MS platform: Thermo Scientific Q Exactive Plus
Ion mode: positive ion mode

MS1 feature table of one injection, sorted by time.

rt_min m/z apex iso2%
10.51 538.8329 1.2e6 -
10.51 528.3267 1.1e6 -
10.51 534.5765 1.1e6 -
10.51 519.5627 9.9e5 -
10.51 528.0761 9.5e5 -
10.51 524.0704 9.4e5 29
10.51 523.8195 8.7e5 -
10.51 515.5573 8.1e5 -
10.51 541.3313 6.9e5 -
10.51 519.8141 6.8e5 -
10.51 533.0847 6.7e5 -
10.51 480.2565 6.7e5 -
10.51 489.2711 6.1e5 -
10.51 535.6563 5.6e5 -
10.51 722.7804 5.3e5 -
10.53 418.2069 3.4e6 -
10.53 526.2855 1.1e6 -
10.53 401.1805 6.4e5 -
10.54 524.8200 5.5e5 -
10.55 557.8513 4.1e6 -
10.55 549.3378 3.8e6 -
10.55 545.0812 3.7e6 -
10.55 553.5943 3.5e6 -
10.55 544.8303 3.5e6 -
10.55 549.0870 3.5e6 -
10.55 554.8088 3.5e6 -
10.55 557.6005 3.4e6 -
10.55 553.3436 3.4e6 -
10.55 562.6092 2.7e6 -
10.55 543.5897 2.2e6 -
10.55 543.3388 2.2e6 -
10.55 546.2953 1.7e6 -
10.55 558.3528 1.3e6 -
10.55 554.0963 1.1e6 -
10.55 545.5829 1.1e6 -
10.55 549.8393 1.1e6 -
10.55 530.8200 1.0e6 -
10.55 526.5633 1.0e6 -
10.55 530.5695 9.8e5 -
10.55 539.3332 9.5e5 -
10.55 535.0766 9.0e5 -
10.55 526.3127 7.8e5 -
10.57 743.1312 9.3e5 -
10.58 561.6831 1.3e6 -
10.58 556.0076 5.5e5 -
10.59 564.3502 3.2e6 -
10.59 554.5965 2.6e6 -
10.59 519.2955 2.5e6 -
10.59 554.3456 2.2e6 -
10.59 510.7825 1.2e6 -
10.59 550.0890 1.0e6 -
10.59 550.3390 9.7e5 -
10.59 424.3054 9.0e5 -
10.59 541.8268 8.8e5 -
10.59 506.2777 6.7e5 -
10.61 568.8578 4.0e6 -
10.61 564.6012 3.6e6 -
10.61 560.3447 3.6e6 -
10.61 556.0881 3.4e6 -
10.61 560.0938 3.3e6 -
10.61 568.6070 3.1e6 -
10.61 555.8370 3.1e6 -
10.61 573.6157 2.6e6 -
10.61 546.0830 1.2e6 -
10.61 569.3592 1.2e6 -
10.61 560.8461 1.1e6 -
10.61 548.2983 1.1e6 -
10.61 565.1028 1.0e6 -
10.61 541.5756 1.0e6 -
10.61 537.3207 9.2e5 -
10.61 556.5899 9.1e5 -
10.61 545.8327 8.9e5 -
10.61 537.5697 8.4e5 -
10.61 757.8066 6.9e5 -
10.61 301.1546 5.7e5 -
10.61 389.2684 5.0e5 -
10.62 576.8217 2.7e6 -
10.62 568.3086 1.9e6 -
10.62 576.6927 9.5e5 -
10.63 571.3511 3.4e6 -
10.63 579.6134 3.2e6 -
10.63 565.6029 2.5e6 -
10.63 566.8434 2.4e6 -
10.63 548.5764 7.0e5 -
10.63 570.6831 6.3e5 -
10.65 579.8642 3.5e6 -
10.65 575.6076 3.0e6 -
10.65 571.1002 2.8e6 -
10.65 584.6222 2.8e6 -
10.65 575.3568 2.3e6 -
10.65 576.3585 2.2e6 -
10.65 567.0944 2.2e6 -
10.65 565.3527 1.9e6 -
10.65 580.3662 1.2e6 -
10.65 571.8524 9.3e5 -
10.65 552.8329 9.2e5 -
10.65 576.1089 8.9e5 -
10.65 557.0900 8.6e5 -
10.65 566.1047 7.3e5 -
10.65 552.5825 7.1e5 -
